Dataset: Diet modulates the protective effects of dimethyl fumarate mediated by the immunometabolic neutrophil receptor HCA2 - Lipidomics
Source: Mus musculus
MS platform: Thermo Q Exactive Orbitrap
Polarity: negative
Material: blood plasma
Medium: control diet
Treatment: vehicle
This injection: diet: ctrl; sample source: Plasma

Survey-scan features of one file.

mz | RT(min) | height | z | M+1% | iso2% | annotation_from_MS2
601.2798 | 5.03 | 1.4e6 | 1 | 41 | - |
669.2676 | 5.03 | 1.2e6 | 1 | 33 | 8 |
1021.5869 | 5.03 | 1.1e6 | 1 | 67 | 30 |
550.2823 | 5.03 | 1.1e6 | 1 | 31 | - |
1089.5739 | 5.03 | 9.0e5 | 1 | 55 | - |
737.2551 | 5.03 | 8.6e5 | 1 | 39 | 11 |
523.2631 | 5.03 | 7.8e5 | 1 | 32 | 32 |
913.5860 | 5.19 | 1.2e6 | 1 | 64 | - |
915.6012 | 5.24 | 4.2e6 | 1 | 59 | 19 | C56H83O10-
961.6072 | 5.24 | 1.1e6 | 1 | 58 | 19 |
951.5781 | 5.24 | 1.0e6 | 1 | 56 | 40 |
479.3208 | 5.33 | 3.4e6 | 1 | 31 | 4 |
493.3365 | 5.70 | 1.8e6 | 1 | 33 | - |
736.5205 | 5.79 | 7.0e6 | 1 | 47 | 12 |
383.1899 | 5.79 | 3.1e6 | 1 | 24 | - |
343.9951 | 5.83 | 2.1e6 | 1 | 14 | - |
579.3915 | 6.23 | 8.3e5 | 1 | 37 | 8 |
604.4631 | 6.25 | 1.0e6 | 1 | 34 | 7 |
574.4518 | 6.49 | 1.9e6 | 1 | 35 | 5 |
618.4782 | 6.70 | 7.9e5 | 1 | 40 | 8 |
621.4378 | 6.86 | 1.1e6 | 1 | 41 | 8 |
719.5348 | 6.93 | 1.4e6 | 1 | 43 | 10 | SM 32:1;O2, C37H75N2O6P [M+HCOO]-
822.5298 | 6.93 | 1.1e6 | 1 | 50 | - | C44H76NO8P [M+HCOO]-
855.5044 | 6.96 | 8.1e5 | 1 | 50 | - | PI 36:5, C45H77O13P [M-H]-
824.5449 | 7.00 | 6.3e6 | 1 | 50 | 14 | PC 36:5, C44H78NO8P [M+HCOO]-
764.5509 | 7.00 | 1.3e6 | 1 | 46 | 14 |
1370.7781 | 7.03 | 1.1e7 | 1 | 76 | 32 | C65H116N3O27-
1438.7656 | 7.03 | 1.9e6 | 1 | 72 | 33 |
915.5992 | 7.03 | 1.6e6 | 1 | 57 | 20 |
1191.7703 | 7.03 | 9.3e5 | 1 | 70 | 31 |
969.6098 | 7.03 | 8.3e5 | 1 | 56 | 26 |
1506.7528 | 7.03 | 8.1e5 | 1 | 74 | 31 |
848.5449 | 7.08 | 7.8e6 | 1 | 53 | - | PC 38:7, C46H78NO8P [M+HCOO]-
898.5606 | 7.08 | 3.9e6 | 1 | 59 | 18 | C50H80NO8P [M+HCOO]-
857.5180 | 7.08 | 1.5e6 | 1 | 49 | 15 |
788.5238 | 7.08 | 8.2e5 | 1 | 52 | 16 |
745.5505 | 7.12 | 1.3e7 | 1 | 44 | 11 | SM 34:2;O2, C39H77N2O6P [M+HCOO]-
685.5287 | 7.12 | 5.0e6 | 1 | 38 | 8 | C38H74N2O6P-
813.5381 | 7.12 | 1.9e6 | - | - | - | C41H79N2NaO10P-
916.5328 | 7.12 | 9.1e5 | 1 | 60 | - | C48H80NNaO12P-
881.5226 | 7.17 | 1.7e6 | 1 | 51 | 16 |
949.5125 | 7.17 | 8.6e5 | 1 | 45 | 13 |
1167.7009 | 7.20 | 7.9e5 | 1 | 63 | 21 |
798.5297 | 7.28 | 1.7e6 | 1 | 48 | 11 | PC 34:4, C42H76NO8P [M+HCOO]-
760.4926 | 7.34 | 9.7e5 | 1 | 50 | 19 | C43H72NO8P [M-H]-
874.5612 | 7.38 | 1.2e7 | 1 | 53 | 16 |
588.4668 | 7.38 | 2.1e6 | 1 | 37 | 7 |
942.5485 | 7.38 | 1.5e6 | 1 | 53 | 17 |
1010.5360 | 7.38 | 1.0e6 | 1 | 54 | 18 |
814.5414 | 7.38 | 9.5e5 | 1 | 47 | 16 |
892.5323 | 7.43 | 1.4e6 | 1 | 52 | - |
652.4564 | 7.43 | 1.0e6 | 1 | 36 | 10 | LPC 24:0, C32H66NO7P [M+HCOO]-
960.5196 | 7.43 | 9.2e5 | 1 | 57 | 18 |
774.5294 | 7.48 | 4.9e6 | 1 | 45 | 12 | PC 32:2, C40H76NO8P [M+HCOO]-
714.5083 | 7.48 | 8.6e5 | 1 | 38 | 9 |
881.5190 | 7.52 | 4.3e6 | 1 | 54 | 16 |
848.5449 | 7.59 | 3.1e6 | 1 | 53 | - |
800.5450 | 7.64 | 3.7e7 | 1 | 49 | 13 | PC 34:3, C42H78NO8P [M+HCOO]-
733.5504 | 7.64 | 5.5e6 | 1 | 44 | 10 |
740.5236 | 7.64 | 5.2e6 | 1 | 45 | 13 | C41H76NO8P [M-H]-
868.5318 | 7.64 | 3.1e6 | 1 | 54 | 16 | C44H80NNaO12P-
673.5286 | 7.64 | 2.4e6 | 1 | 37 | 9 |
836.5448 | 7.64 | 2.3e6 | 1 | 53 | - | C46H79NO10P-
936.5198 | 7.64 | 1.7e6 | 1 | 57 | 19 |
1004.5068 | 7.64 | 1.1e6 | 1 | 60 | 23 |
1556.0884 | 7.64 | 7.9e5 | 1 | 124 | 78 |
918.5478 | 7.70 | 4.1e6 | 1 | 55 | 16 |
736.4922 | 7.70 | 1.6e6 | 1 | 50 | - | C41H72NO8P [M-H]-
1606.1036 | 7.70 | 1.5e6 | 1 | 100 | - |
1054.5225 | 7.70 | 1.1e6 | 1 | 53 | 23 |
1674.0923 | 7.70 | 1.1e6 | 1 | 107 | - |
1742.0721 | 7.70 | 9.0e5 | 1 | 94 | - |
786.5077 | 7.70 | 7.7e5 | 1 | 52 | - | C45H74NO8P [M-H]-
850.5605 | 7.74 | 4.6e7 | 1 | 52 | 16 | C46H80NO8P [M+HCOO]-
790.5404 | 7.74 | 3.7e6 | 1 | 51 | 12 |
732.5631 | 7.74 | 2.4e6 | - | - | - |
986.5349 | 7.74 | 2.2e6 | 1 | 52 | 20 |
778.5681 | 7.74 | 1.1e6 | 1 | 46 | - |
1656.1219 | 7.74 | 1.0e6 | 1 | 93 | 51 |
1724.1090 | 7.74 | 8.2e5 | 1 | 82 | - |
892.5320 | 7.81 | 1.4e6 | 1 | 59 | - |
862.5613 | 7.81 | 1.1e6 | 1 | 49 | - |
857.5189 | 7.85 | 1.2e8 | 1 | 50 | 15 |
824.5453 | 7.85 | 2.1e7 | 1 | 50 | - | PC 36:5, C44H78NO8P [M+HCOO]-
925.5062 | 7.85 | 5.9e6 | 1 | 53 | - |
764.5235 | 7.85 | 2.3e6 | 1 | 53 | - | C43H75NO8P-
1716.0431 | 7.85 | 2.2e6 | 1 | 99 | 54 |
993.4940 | 7.85 | 2.0e6 | - | - | - |
763.5606 | 7.85 | 1.8e6 | 1 | 44 | - |
343.9945 | 7.85 | 1.5e6 | - | - | - |
1663.0795 | 7.85 | 1.2e6 | 1 | 105 | - |
1638.0656 | 7.85 | 1.1e6 | - | - | - |
1613.0610 | 7.85 | 8.6e5 | 1 | 106 | - |
1740.0309 | 7.85 | 8.3e5 | 1 | 41 | - |
1639.0783 | 7.90 | 3.1e6 | 1 | 99 | 50 |
1707.0640 | 7.90 | 1.5e6 | 1 | 101 | 56 |
1775.0486 | 7.90 | 8.5e5 | 1 | 78 | 42 |
826.5613 | 7.96 | 8.7e7 | 1 | 50 | 14 |
766.5395 | 7.96 | 9.5e6 | 1 | 45 | 12 |
894.5481 | 7.96 | 5.1e6 | 1 | 51 | 15 |
1608.1191 | 7.96 | 3.0e6 | 1 | 109 | 52 |
1665.0936 | 7.96 | 2.0e6 | 1 | 95 | 55 |
1676.1078 | 7.96 | 1.8e6 | 1 | 90 | 56 |
1744.0897 | 7.96 | 1.2e6 | 1 | 80 | 44 |
1733.0811 | 7.96 | 1.1e6 | 1 | 100 | 55 |
840.5746 | 7.96 | 8.4e5 | 1 | 46 | - |
883.5347 | 8.02 | 3.9e7 | 1 | 53 | 16 |
812.5461 | 8.02 | 2.9e6 | 1 | 50 | - |
951.5220 | 8.02 | 2.5e6 | 1 | 51 | 16 | C48H81NaO15P-
962.5358 | 8.02 | 2.0e6 | 1 | 52 | 15 |
762.5079 | 8.02 | 1.8e6 | 1 | 40 | - | PE 38:6, C43H74NO8P [M-H]-
1019.5103 | 8.02 | 7.6e5 | 1 | 50 | - |
833.5193 | 8.08 | 2.8e7 | 1 | 49 | 14 | PI 34:2, C43H79O13P [M-H]-
901.5071 | 8.08 | 2.5e6 | 1 | 54 | 14 | C44H79NaO15P-
1615.0769 | 8.08 | 1.2e6 | 1 | 87 | 49 |
1030.5237 | 8.08 | 1.0e6 | 1 | 49 | 17 |
969.4940 | 8.08 | 9.6e5 | 1 | 55 | 19 |
859.5352 | 8.18 | 1.3e7 | 1 | 50 | 15 |
820.5149 | 8.18 | 1.1e7 | 1 | 49 | 13 | C45H75NO10P-
838.5615 | 8.18 | 2.0e6 | 1 | 49 | - | PC 37:5, C45H80NO8P [M+HCOO]-
927.5238 | 8.18 | 1.6e6 | 1 | 43 | - |
1474.8428 | 8.18 | 1.4e6 | 1 | 92 | 44 |
888.5020 | 8.23 | 1.3e6 | 1 | 56 | - |
1175.7766 | 8.28 | 1.3e7 | 1 | 76 | 33 | C73H107O12-
788.5461 | 8.28 | 8.8e6 | 1 | 47 | - |
1173.7623 | 8.28 | 3.3e6 | 1 | 84 | - |
738.5092 | 8.28 | 1.9e6 | 1 | 48 | - |
728.5247 | 8.28 | 1.3e6 | 1 | 41 | - | C40H76NO8P [M-H]-
1221.7819 | 8.28 | 1.2e6 | 1 | 87 | - |
846.5301 | 8.33 | 2.7e6 | 1 | 49 | - |
986.5350 | 8.33 | 2.4e6 | 1 | 54 | 19 |
1054.5230 | 8.33 | 7.7e5 | - | - | - |
918.5483 | 8.37 | 7.8e6 | 1 | 54 | 19 | C48H82NNaO12P-
1724.1076 | 8.37 | 4.4e6 | 1 | 99 | 58 |
814.5612 | 8.37 | 3.4e6 | 1 | 73 | - | PC 35:3, C43H80NO8P [M+HCOO]-
2529.6569 | 8.37 | 1.6e6 | 1 | 125 | 95 |
1606.1046 | 8.37 | 9.0e5 | 1 | 110 | - |
1632.1197 | 8.37 | 8.2e5 | 1 | 95 | - |
850.5614 | 8.41 | 4.0e8 | 1 | 52 | 15 |
790.5394 | 8.41 | 3.9e7 | 1 | 51 | 13 |
1656.1215 | 8.41 | 3.1e7 | 1 | 106 | 57 |
1553.1258 | 8.41 | 1.3e7 | 1 | 101 | 51 |
828.5642 | 8.41 | 4.7e6 | 1 | 45 | 12 |
2461.6688 | 8.41 | 4.7e6 | 1 | 146 | - |
864.5755 | 8.41 | 4.4e6 | 1 | 53 | 15 | PC 38:6, C46H80NO8P [M+CH3COO]-
2358.6770 | 8.41 | 2.9e6 | 1 | 144 | - |
1621.1152 | 8.41 | 2.1e6 | 1 | 91 | 50 |
894.5868 | 8.41 | 1.1e6 | 1 | 51 | - | C49H85NO11P-
2256.6883 | 8.41 | 1.1e6 | 1 | 93 | - |
747.5665 | 8.45 | 8.5e7 | 1 | 44 | 11 |
687.5448 | 8.45 | 3.0e7 | 1 | 41 | 10 |
1450.1319 | 8.45 | 1.9e6 | 1 | 75 | 34 |
840.5330 | 8.45 | 1.2e6 | 1 | 64 | 46 |
2426.6634 | 8.45 | 9.6e5 | 1 | 139 | 96 |
1682.1355 | 8.50 | 5.8e6 | 1 | 106 | 50 |
1579.1426 | 8.50 | 1.4e6 | 1 | 89 | 60 |
2487.6849 | 8.50 | 9.1e5 | 1 | 156 | - |
876.5766 | 8.56 | 6.2e7 | 1 | 55 | 16 | PC 40:7, C48H82NO8P [M+HCOO]-
816.5562 | 8.56 | 5.0e6 | 1 | 45 | 15 |
883.5348 | 8.56 | 2.6e6 | 1 | 49 | - | PI 38:5, C47H81O13P [M-H]-
750.5297 | 8.56 | 1.7e6 | 1 | 47 | 18 | C38H76NO8P [M+HCOO]-
1750.1186 | 8.56 | 1.4e6 | 1 | 109 | 60 |
1708.1530 | 8.56 | 9.4e5 | 1 | 114 | - |
782.6389 | 8.61 | 3.5e7 | 1 | 44 | 12 |
722.6173 | 8.61 | 8.2e6 | 1 | 46 | 10 |
796.5142 | 8.61 | 7.4e6 | 1 | 48 | 15 |
944.5642 | 8.61 | 2.8e6 | 1 | 59 | 21 |
1588.1939 | 8.61 | 1.6e6 | 1 | 105 | 53 |
1012.5510 | 8.61 | 9.5e5 | 1 | 53 | - |
849.6151 | 8.61 | 7.7e5 | - | - | - |
753.5425 | 8.66 | 3.5e6 | 1 | 43 | 11 |
850.6260 | 8.66 | 2.3e6 | 1 | 48 | - |
836.5820 | 8.66 | 1.6e6 | 1 | 49 | - |
885.5492 | 8.66 | 1.6e6 | 1 | 48 | - |
781.6324 | 8.66 | 1.4e6 | - | - | - |
1398.8107 | 8.66 | 1.3e6 | 1 | 78 | - |
776.5456 | 8.72 | 1.8e7 | 1 | 45 | 12 |
822.5303 | 8.72 | 7.2e6 | 1 | 50 | 15 |
871.5346 | 8.72 | 6.5e6 | 1 | 48 | 16 | PI 37:4, C46H81O13P [M-H]-
716.5243 | 8.72 | 3.1e6 | 1 | 42 | 10 |
962.5362 | 8.72 | 9.6e5 | 1 | 50 | - |
773.5817 | 8.77 | 2.2e6 | 1 | 49 | - | SM 36:2;O2, C41H81N2O6P [M+HCOO]-
1558.1049 | 8.77 | 2.1e6 | 1 | 106 | - |
902.5923 | 8.77 | 1.5e6 | 1 | 56 | 17 | PC 42:8, C50H84NO8P [M+HCOO]-
1632.1143 | 8.77 | 1.4e6 | 1 | 112 | - |
826.5617 | 8.83 | 5.6e8 | 1 | 50 | 14 |
766.5396 | 8.83 | 6.7e7 | 1 | 48 | 13 | C43H78NO8P [M-H]-
1608.1203 | 8.83 | 5.4e7 | 1 | 97 | 54 |
762.5086 | 8.83 | 2.7e7 | 1 | 47 | 14 | PE 38:6, C43H74NO8P [M-H]-
2389.6717 | 8.83 | 8.6e6 | 1 | 136 | - |
894.5481 | 8.83 | 7.8e6 | 1 | 52 | 16 |
840.5756 | 8.83 | 5.9e6 | 1 | 50 | 12 |
1676.1088 | 8.83 | 4.2e6 | 1 | 107 | 57 |
1544.0679 | 8.83 | 3.3e6 | 1 | 108 | 53 |
816.5316 | 8.83 | 1.4e6 | 1 | 62 | 39 |
2457.6578 | 8.83 | 1.4e6 | 1 | 159 | - |
870.5878 | 8.83 | 1.2e6 | 1 | 48 | - |
1622.1364 | 8.83 | 1.1e6 | - | - | - |
767.4860 | 8.83 | 1.1e6 | - | - | - | C42H73O10P [M-H]-
2460.6677 | 8.83 | 1.0e6 | 1 | 50 | - |
740.5472 | 8.89 | 3.7e7 | 1 | 41 | - |
1634.1349 | 8.89 | 1.6e7 | 1 | 96 | 52 |
2417.6948 | 8.89 | 3.4e6 | 1 | 60 | - |
2415.6858 | 8.89 | 3.3e6 | - | - | - |
1522.1070 | 8.89 | 3.1e6 | 1 | 96 | 47 |
772.5142 | 8.89 | 3.1e6 | 1 | 42 | - |
739.5409 | 8.89 | 2.4e6 | - | - | - |
2305.6656 | 8.89 | 7.6e5 | 1 | 43 | - |
852.5762 | 8.95 | 1.5e8 | 1 | 52 | 15 | PC 38:5, C46H82NO8P [M+HCOO]-
792.5563 | 8.95 | 1.3e7 | 1 | 53 | 12 |
788.5241 | 8.95 | 7.2e6 | 1 | 56 | - | PE 40:7, C45H76NO8P [M-H]-
1660.1515 | 8.95 | 5.2e6 | 1 | 105 | - |
920.5642 | 8.95 | 3.3e6 | 1 | 50 | - | C48H84NNaO12P-
698.5579 | 8.95 | 2.6e6 | 1 | 45 | - | C40H76NO8-
864.5760 | 8.95 | 1.9e6 | 1 | 52 | - | C48H83NO10P-
866.5909 | 8.95 | 1.6e6 | 1 | 50 | - |
847.5343 | 8.95 | 9.3e5 | 1 | 71 | - | PI 35:2, C44H81O13P [M-H]-
1611.1343 | 9.01 | 1.5e7 | - | - | - |
1584.1203 | 9.01 | 1.4e7 | 1 | 97 | - |
2367.6844 | 9.01 | 3.7e6 | 1 | 149 | 101 |
2341.6717 | 9.01 | 3.1e6 | 1 | 149 | - |
1499.1085 | 9.01 | 7.6e5 | 1 | 66 | - |
802.5618 | 9.07 | 8.0e8 | 1 | 48 | 13 |
1560.1217 | 9.07 | 1.2e8 | 1 | 93 | 48 |
742.5400 | 9.07 | 1.2e8 | 1 | 48 | 12 |
2317.6726 | 9.07 | 2.0e7 | 1 | 141 | - |
816.5761 | 9.07 | 7.1e6 | 1 | 51 | 18 | PC 34:2, C42H80NO8P [M+CH3COO]-
870.5481 | 9.07 | 7.1e6 | 1 | 58 | 18 |
1628.1067 | 9.07 | 4.0e6 | 1 | 116 | 63 |
743.4879 | 9.07 | 2.0e6 | 1 | 46 | - |
846.5862 | 9.07 | 1.8e6 | 1 | 62 | 16 |
2385.6605 | 9.07 | 1.5e6 | 1 | 163 | - |
1574.1360 | 9.07 | 1.5e6 | 1 | 98 | 54 |
257.6370 | 9.07 | 1.1e6 | - | - | - |
257.7486 | 9.07 | 8.7e5 | - | - | - |
830.5352 | 9.11 | 4.8e6 | 1 | 44 | - |
798.5302 | 9.11 | 4.8e6 | 1 | 41 | - |
804.5235 | 9.11 | 4.4e6 | 1 | 49 | - |
792.5288 | 9.11 | 1.5e6 | 1 | 47 | 56 |
859.5340 | 9.11 | 1.3e6 | - | - | - | PI 36:3, C45H81O13P [M-H]-
749.5817 | 9.11 | 1.2e6 | - | - | - | SM 34:0;O2, C39H81N2O6P [M+HCOO]-
1586.1347 | 9.17 | 2.3e7 | 1 | 95 | 49 |
909.5504 | 9.17 | 6.5e6 | 1 | 51 | 17 | PI 40:6, C49H83O13P [M-H]-
2343.6854 | 9.17 | 5.6e6 | 1 | 132 | 100 |
828.5766 | 9.22 | 1.6e8 | 1 | 51 | 14 |
738.5089 | 9.22 | 4.8e7 | 1 | 45 | 13 | PE 36:4, C41H74NO8P [M-H]-
768.5559 | 9.22 | 1.9e7 | 1 | 42 | 11 |
2370.7056 | 9.22 | 2.9e6 | 1 | 73 | 35 |
1496.0686 | 9.22 | 1.6e6 | 1 | 101 | 49 |
822.5290 | 9.22 | 1.3e6 | 1 | 38 | - |
806.4965 | 9.22 | 9.9e5 | 1 | 63 | - |
834.5653 | 9.22 | 8.9e5 | 1 | 46 | - |
2411.6714 | 9.22 | 8.5e5 | 1 | 135 | - |
1612.1498 | 9.28 | 6.4e6 | 1 | 98 | 50 |
1654.1245 | 9.28 | 3.0e6 | 1 | 87 | 43 |
896.5641 | 9.34 | 4.5e6 | 1 | 51 | 15 |
1522.0844 | 9.34 | 1.5e6 | 1 | 103 | 53 |
1680.1398 | 9.34 | 1.3e6 | 1 | 87 | 55 |
1548.0995 | 9.34 | 1.0e6 | 1 | 95 | - |
1722.1123 | 9.34 | 8.5e5 | 1 | 99 | 48 |
764.5241 | 9.39 | 2.0e7 | 1 | 50 | - | PE 38:5, C43H76NO8P [M-H]-
864.5766 | 9.39 | 4.7e6 | 1 | 79 | - |
835.5343 | 9.39 | 2.5e6 | 1 | 49 | 15 | PI 34:1, C43H81O13P [M-H]-
780.5196 | 9.39 | 2.0e6 | 1 | 50 | - |
832.5112 | 9.39 | 1.4e6 | 1 | 58 | - | C44H76NNaO10P-
964.5513 | 9.39 | 1.4e6 | 1 | 48 | - |
938.5366 | 9.39 | 1.1e6 | 1 | 60 | - |
761.5830 | 9.39 | 8.3e5 | 1 | 51 | - |
933.5785 | 9.45 | 9.2e5 | 1 | 47 | - |
1623.1486 | 9.45 | 8.4e5 | 1 | 111 | 67 |
714.5089 | 9.50 | 1.3e7 | 1 | 43 | 11 | PE 34:2, C39H74NO8P [M-H]-
1550.2085 | 9.50 | 4.0e6 | 1 | 84 | 42 |
1555.1644 | 9.50 | 1.9e6 | 1 | 84 | 43 |
1618.1958 | 9.50 | 1.3e6 | 1 | 83 | - |
806.5328 | 9.50 | 1.1e6 | 1 | 51 | - |
1649.1660 | 9.50 | 1.0e6 | 1 | 98 | 42 |
797.6054 | 9.56 | 1.1e8 | 1 | 46 | 13 |
852.5769 | 9.56 | 2.3e7 | 1 | 54 | - | PC 38:5, C46H82NO8P [M+HCOO]-
737.5839 | 9.56 | 1.6e7 | 1 | 43 | 11 |
1638.1543 | 9.56 | 1.1e7 | 1 | 95 | 46 |
796.5996 | 9.56 | 6.8e6 | - | - | - |
836.5818 | 9.56 | 3.2e6 | 1 | 63 | 17 |
1581.1799 | 9.56 | 2.8e6 | 1 | 108 | 58 |
1706.1440 | 9.56 | 1.6e6 | 1 | 101 | 42 |
2524.6980 | 9.56 | 1.5e6 | 1 | 155 | - |
1637.1525 | 9.56 | 1.5e6 | - | - | - |
1643.1101 | 9.56 | 1.3e6 | 1 | 85 | - |
2391.7540 | 9.56 | 1.2e6 | - | - | - |
2421.7244 | 9.56 | 1.1e6 | 1 | 148 | - |
811.6200 | 9.56 | 1.1e6 | 1 | 50 | - |
736.5771 | 9.56 | 1.1e6 | - | - | - |
1605.1811 | 9.56 | 1.0e6 | 1 | 103 | - |
885.5511 | 9.62 | 4.0e8 | 1 | 52 | 16 |
1772.1051 | 9.62 | 1.5e7 | 1 | 104 | 62 |
1669.1270 | 9.62 | 9.0e6 | 1 | 91 | 52 |
953.5381 | 9.62 | 8.8e6 | 1 | 52 | 16 |
790.5629 | 9.62 | 3.5e6 | 1 | 52 | 66 |
1794.0868 | 9.62 | 2.5e6 | 1 | 116 | 56 |
1693.1265 | 9.62 | 2.4e6 | 1 | 96 | 94 |
2555.6688 | 9.62 | 1.4e6 | 1 | 132 | - |
1776.1218 | 9.62 | 1.4e6 | 1 | 27 | - |
2546.6812 | 9.62 | 7.9e5 | 1 | 147 | 102 |
746.5140 | 9.69 | 9.1e6 | 1 | 52 | - |
740.5245 | 9.69 | 8.3e6 | 1 | 45 | - | PE 36:3, C41H76NO8P [M-H]-
862.5970 | 9.69 | 1.8e6 | 1 | 58 | - | C49H85NO9P-
1737.1146 | 9.69 | 1.4e6 | 1 | 109 | 56 |
911.5642 | 9.69 | 1.1e6 | 1 | 67 | - | PI 40:5, C49H85O13P [M-H]-
343.9947 | 9.69 | 8.0e5 | - | - | - |
854.5921 | 9.74 | 1.8e7 | 1 | 51 | 15 | PC 38:4, C46H84NO8P [M+HCOO]-
810.5666 | 9.74 | 4.0e6 | 1 | 50 | - |
794.5707 | 9.74 | 1.5e6 | 1 | 38 | - |
1021.5247 | 9.74 | 1.4e6 | 1 | 55 | 19 |
772.5301 | 9.79 | 2.6e6 | 1 | 44 | - | C45H75NO7P-
922.5805 | 9.79 | 1.1e6 | 1 | 52 | - | C48H86NNaO12P-
861.5515 | 9.85 | 5.1e7 | 1 | 50 | 15 |
840.5778 | 9.85 | 1.4e7 | 1 | 51 | - | PC 37:4, C45H82NO8P [M+HCOO]-
851.6302 | 9.85 | 2.9e6 | 1 | 52 | 14 |
780.5562 | 9.85 | 1.4e6 | 1 | 52 | - |
908.5649 | 9.85 | 1.2e6 | 1 | 56 | - | C47H84NNaO12P-
964.5529 | 9.85 | 9.4e5 | 1 | 54 | 16 |
1645.1233 | 9.85 | 8.9e5 | 1 | 97 | 51 |
929.5392 | 9.90 | 3.9e6 | 1 | 53 | 16 |
866.5937 | 9.90 | 1.8e6 | 1 | 48 | 19 |
810.5308 | 9.90 | 1.4e6 | 1 | 46 | - |
997.5265 | 9.90 | 1.3e6 | 1 | 50 | 17 |
709.5537 | 9.96 | 7.0e6 | 1 | 41 | 10 |
777.5410 | 9.96 | 1.1e6 | - | - | - |
848.5465 | 10.01 | 2.4e6 | 1 | 53 | - |
764.5254 | 10.01 | 1.3e6 | 1 | 56 | - | C43H76NO8P [M-H]-
786.5674 | 10.06 | 1.6e6 | 1 | 46 | - |
812.5834 | 10.11 | 1.6e7 | 1 | 49 | 15 |
752.5615 | 10.11 | 2.1e6 | 1 | 47 | 12 |
952.5524 | 10.11 | 1.4e6 | 1 | 50 | - |
880.5700 | 10.11 | 1.4e6 | 1 | 52 | 18 |
1020.5398 | 10.11 | 8.2e5 | - | - | - |
816.5780 | 10.17 | 2.8e7 | 1 | 49 | 14 | PC 35:2, C43H82NO8P [M+HCOO]-
838.5982 | 10.17 | 1.1e7 | 1 | 53 | 14 |
722.5148 | 10.17 | 8.0e6 | 1 | 47 | 11 | C41H74NO7P [M-H]-
842.5924 | 10.17 | 3.5e6 | 1 | 51 | 15 | PC 37:3, C45H84NO8P [M+HCOO]-
756.5564 | 10.17 | 3.3e6 | 1 | 49 | 11 | C42H80NO8P [M-H]-
884.5650 | 10.17 | 2.8e6 | - | - | - | C45H84NNaO12P-
906.5853 | 10.17 | 1.3e6 | 1 | 48 | - | C48H86NNaO11P-
790.5029 | 10.17 | 1.0e6 | - | - | - |
766.5404 | 10.17 | 8.0e5 | 1 | 47 | - |
473.4003 | 10.23 | 2.5e7 | 1 | 35 | 6 |
519.4060 | 10.23 | 2.2e6 | 1 | 36 | - |
752.5250 | 10.23 | 9.7e5 | - | - | - | C42H76NO8P [M-H]-
748.5301 | 10.29 | 3.6e6 | 1 | 44 | - | C43H76NO7P [M-H]-
1082.5553 | 10.29 | 1.1e6 | 1 | 53 | - |
1650.1758 | 10.29 | 8.9e5 | 1 | 98 | 58 |
878.5934 | 10.34 | 1.5e8 | 1 | 54 | 17 | PC 40:6, C48H84NO8P [M+HCOO]-
818.5712 | 10.34 | 1.1e7 | 1 | 50 | 14 |
946.5802 | 10.34 | 9.2e6 | 1 | 58 | 17 | C50H86NNaO12P-
1712.1845 | 10.34 | 7.4e6 | 1 | 105 | 64 |
1014.5678 | 10.34 | 3.1e6 | 1 | 53 | 18 |
1780.1707 | 10.34 | 2.8e6 | 1 | 118 | 66 |
904.6079 | 10.34 | 2.6e6 | 1 | 56 | 21 |
892.6081 | 10.34 | 1.4e6 | 1 | 63 | 18 | PC 40:6, C48H84NO8P [M+CH3COO]-
1848.1575 | 10.34 | 1.3e6 | 1 | 107 | 63 |
868.5651 | 10.34 | 8.9e5 | 1 | 57 | - |
887.5657 | 10.39 | 8.9e6 | 1 | 51 | 17 | PI 38:3, C47H85O13P [M-H]-
775.5985 | 10.39 | 8.4e6 | 1 | 48 | 10 | SM 36:1;O2, C41H83N2O6P [M+HCOO]-
788.5824 | 10.39 | 4.3e6 | 1 | 45 | 12 |
1612.1509 | 10.39 | 3.6e6 | 1 | 103 | - |
1452.8577 | 10.39 | 2.3e6 | 1 | 77 | 38 |
715.5764 | 10.39 | 2.2e6 | 1 | 47 | 12 |
846.5488 | 10.39 | 1.9e6 | 1 | 46 | - |
582.5109 | 10.39 | 1.7e6 | 1 | 39 | - |
1680.1404 | 10.39 | 1.4e6 | 1 | 112 | 50 |
773.5355 | 10.39 | 8.9e5 | 1 | 79 | - |
1609.1946 | 10.39 | 8.5e5 | 1 | 79 | 49 |
864.6135 | 10.39 | 8.1e5 | 1 | 43 | - |
778.5617 | 10.46 | 4.7e7 | 1 | 46 | 12 |
824.5452 | 10.46 | 1.1e7 | 1 | 49 | - |
718.5402 | 10.46 | 7.7e6 | 1 | 49 | 11 |
1706.1557 | 10.46 | 1.3e6 | 1 | 110 | 52 |
815.6011 | 10.46 | 8.7e5 | - | - | - |
1538.1367 | 10.52 | 3.9e6 | 1 | 89 | 42 |
1638.1670 | 10.52 | 3.8e6 | 1 | 96 | - |
1426.8423 | 10.52 | 2.3e6 | 1 | 82 | 32 |
698.5139 | 10.52 | 1.6e6 | 1 | 47 | - |
1606.1227 | 10.52 | 9.6e5 | 1 | 110 | 55 |
2297.7072 | 10.52 | 9.3e5 | 1 | 92 | 74 |
2397.7362 | 10.52 | 8.8e5 | 1 | 146 | 109 |
1584.1197 | 10.52 | 7.5e5 | 1 | 85 | 63 |
804.5777 | 10.58 | 3.4e8 | 1 | 48 | 13 |
744.5558 | 10.58 | 4.8e7 | 1 | 45 | 11 |
1564.1527 | 10.58 | 3.1e7 | 1 | 92 | 46 |
872.5644 | 10.58 | 1.0e7 | 1 | 49 | 15 |
1632.1388 | 10.58 | 5.8e6 | 1 | 100 | 53 |
2323.7214 | 10.58 | 4.8e6 | 1 | 147 | - |
818.5942 | 10.58 | 2.9e6 | 1 | 49 | - |
848.6031 | 10.58 | 7.9e5 | 1 | 49 | 13 |
899.5659 | 10.63 | 2.4e6 | 1 | 59 | 21 | PI 39:4, C48H85O13P [M-H]-
2391.7070 | 10.63 | 2.2e6 | 1 | 130 | 98 |
940.5518 | 10.63 | 1.7e6 | 1 | 52 | 16 |
1700.1275 | 10.63 | 1.7e6 | 1 | 99 | 49 |
724.5299 | 10.63 | 1.6e6 | 1 | 40 | - | C41H76NO7P [M-H]-
794.5448 | 10.63 | 1.2e6 | 1 | 54 | 45 |
2349.7357 | 10.63 | 9.4e5 | 1 | 134 | 105 |
